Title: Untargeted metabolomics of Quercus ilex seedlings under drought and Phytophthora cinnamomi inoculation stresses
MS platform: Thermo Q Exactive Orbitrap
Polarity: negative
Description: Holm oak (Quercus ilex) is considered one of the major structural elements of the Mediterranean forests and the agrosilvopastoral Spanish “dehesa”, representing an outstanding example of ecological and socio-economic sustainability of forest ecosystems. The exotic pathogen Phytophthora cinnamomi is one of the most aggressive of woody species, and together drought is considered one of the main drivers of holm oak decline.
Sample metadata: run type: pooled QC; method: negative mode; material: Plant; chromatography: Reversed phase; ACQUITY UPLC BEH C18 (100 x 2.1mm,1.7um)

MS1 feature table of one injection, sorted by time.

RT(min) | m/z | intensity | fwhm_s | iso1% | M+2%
9.09 | 266.9185 | 1.4e6 | 78 | - | -
9.09 | 113.5554 | 1.0e6 | 12 | - | -
9.09 | 112.4198 | 9.9e5 | 6 | - | -
9.09 | 513.2670 | 4.8e5 | 4 | - | -
9.10 | 78.9589 | 1.5e6 | 4 | - | -
9.10 | 445.2437 | 8.0e5 | 3 | - | -
9.10 | 535.3476 | 4.3e5 | 10 | 29 | -
9.11 | 561.2915 | 2.5e6 | 7 | 34 | 6
9.11 | 747.3940 | 1.5e6 | 2 | 42 | -
9.13 | 679.4050 | 2.9e6 | 3 | 47 | -
9.13 | 763.3874 | 2.0e6 | 4 | 39 | -
9.13 | 112.4204 | 6.7e5 | 4 | - | -
9.13 | 313.2379 | 4.2e5 | 7 | - | -
9.14 | 446.2670 | 3.2e6 | 3 | 21 | -
9.14 | 384.2668 | 2.0e6 | 3 | 22 | 35
9.14 | 462.2831 | 1.4e6 | 3 | - | -
9.14 | 293.0486 | 8.0e5 | 6 | - | -
9.14 | 575.3061 | 7.1e5 | 4 | - | -
9.14 | 84.9906 | 5.5e5 | 7 | - | -
9.14 | 206.9724 | 5.3e5 | 6 | - | -
9.14 | 86.9862 | 5.1e5 | 5 | - | -
9.14 | 548.2288 | 4.5e5 | 3 | - | -
9.14 | 466.2259 | 4.4e5 | 3 | - | -
9.14 | 480.2416 | 4.4e5 | 3 | - | -
9.15 | 339.2533 | 5.2e5 | 4 | - | -
9.17 | 349.2144 | 3.2e6 | 3 | 18 | 28
9.17 | 693.3842 | 2.6e6 | 3 | 35 | -
9.17 | 309.2066 | 1.8e6 | 5 | 18 | -
9.18 | 113.5536 | 4.6e5 | 8 | - | -
9.19 | 144.9232 | 2.8e6 | 25 | - | -
9.19 | 99.9255 | 6.7e5 | 29 | - | -
9.19 | 253.0827 | 4.9e5 | 2 | - | -
9.22 | 763.3874 | 4.5e6 | 3 | 44 | 10
9.22 | 269.1308 | 2.7e6 | 4 | 17 | -
9.22 | 781.3460 | 7.9e5 | 3 | 64 | -
9.22 | 831.3742 | 6.3e5 | 3 | - | -
9.22 | 280.8978 | 6.0e5 | 28 | - | -
9.22 | 685.3713 | 4.8e5 | 3 | - | -
9.22 | 747.3695 | 4.7e5 | 4 | - | -
9.24 | 825.4632 | 3.7e6 | 3 | 49 | 14
9.24 | 112.9814 | 2.9e6 | 22 | - | -
9.24 | 561.2907 | 2.8e6 | 13 | - | -
9.25 | 239.0670 | 1.8e6 | 3 | - | -
9.25 | 893.4502 | 1.2e6 | 3 | 52 | -
9.25 | 575.3061 | 8.2e5 | 4 | 36 | -
9.26 | 101.9336 | 2.4e6 | 16 | - | -
9.28 | 233.1543 | 1.6e6 | 3 | 18 | -
9.30 | 341.2689 | 2.5e6 | 8 | 21 | -
9.30 | 78.9589 | 1.7e6 | 14 | - | -
9.32 | 117.9285 | 2.2e6 | 239 | - | -
9.32 | 112.4192 | 8.8e5 | 4 | - | -
9.32 | 629.2782 | 6.6e5 | 12 | 30 | -
9.33 | 101.9336 | 2.7e6 | 9 | - | -
9.33 | 283.1369 | 1.6e6 | 7 | 13 | -
9.36 | 387.2857 | 1.0e6 | 3 | - | -
9.37 | 112.9817 | 2.5e6 | 10 | - | -
9.37 | 679.4050 | 1.3e6 | 3 | - | -
9.37 | 562.2940 | 8.5e5 | 13 | - | -
9.37 | 747.3922 | 6.6e5 | 3 | - | -
9.39 | 533.3475 | 3.6e6 | 3 | 29 | -
9.39 | 487.3421 | 2.6e6 | 3 | 33 | -
9.39 | 555.3292 | 1.3e6 | 2 | - | -
9.40 | 113.5553 | 9.7e5 | 5 | - | -
9.40 | 112.4198 | 9.6e5 | 10 | - | -
9.40 | 427.2330 | 4.4e5 | 4 | - | -
9.41 | 118.9265 | 5.1e5 | 37 | - | -
9.43 | 893.4502 | 1.8e6 | 3 | - | -
9.44 | 360.2749 | 8.4e5 | 3 | - | -
9.44 | 210.8836 | 5.4e5 | 3 | - | -
9.45 | 112.9816 | 3.1e6 | 13 | - | -
9.47 | 113.5556 | 8.8e5 | 6 | - | -
9.48 | 144.9232 | 3.0e6 | 15 | - | -
9.48 | 277.1440 | 8.3e5 | 5 | 17 | -
9.48 | 413.2537 | 7.3e5 | 3 | - | -
9.48 | 367.1905 | 4.9e5 | 3 | - | -
9.51 | 98.9390 | 8.4e5 | 40 | - | -
9.51 | 321.1338 | 5.7e5 | 3 | - | -
9.51 | 134.8944 | 4.8e5 | 28 | - | -
9.56 | 89.0243 | 7.5e5 | 24 | - | -
9.56 | 269.1308 | 7.5e5 | 4 | - | -
9.60 | 78.9589 | 1.7e6 | 8 | - | -
9.60 | 705.3269 | 4.9e5 | 2 | - | -
9.62 | 113.5547 | 9.4e5 | 20 | - | -
9.62 | 184.9156 | 8.2e5 | 188 | - | -
9.62 | 313.2379 | 6.6e5 | 3 | - | -
9.63 | 221.1543 | 1.6e6 | 3 | - | -
9.66 | 101.9337 | 2.4e6 | 4 | - | -
9.66 | 291.1963 | 9.7e5 | 4 | 20 | -
9.68 | 197.9629 | 1.6e6 | 9 | - | -
9.68 | 474.2983 | 6.9e5 | 3 | - | -
9.68 | 417.2275 | 6.3e5 | 2 | - | -
9.68 | 118.9264 | 4.6e5 | 10 | - | -
9.71 | 361.1991 | 3.2e6 | 4 | 21 | -
9.71 | 101.9336 | 2.9e6 | 5 | - | -
9.71 | 429.1864 | 1.2e6 | 4 | - | -
9.71 | 112.4192 | 9.4e5 | 7 | - | -
9.72 | 365.1396 | 1.1e6 | 5 | 20 | -
9.75 | 118.9264 | 5.1e5 | 57 | - | -
9.77 | 144.9232 | 3.2e6 | 18 | - | -
9.77 | 78.9589 | 1.7e6 | 3 | - | -
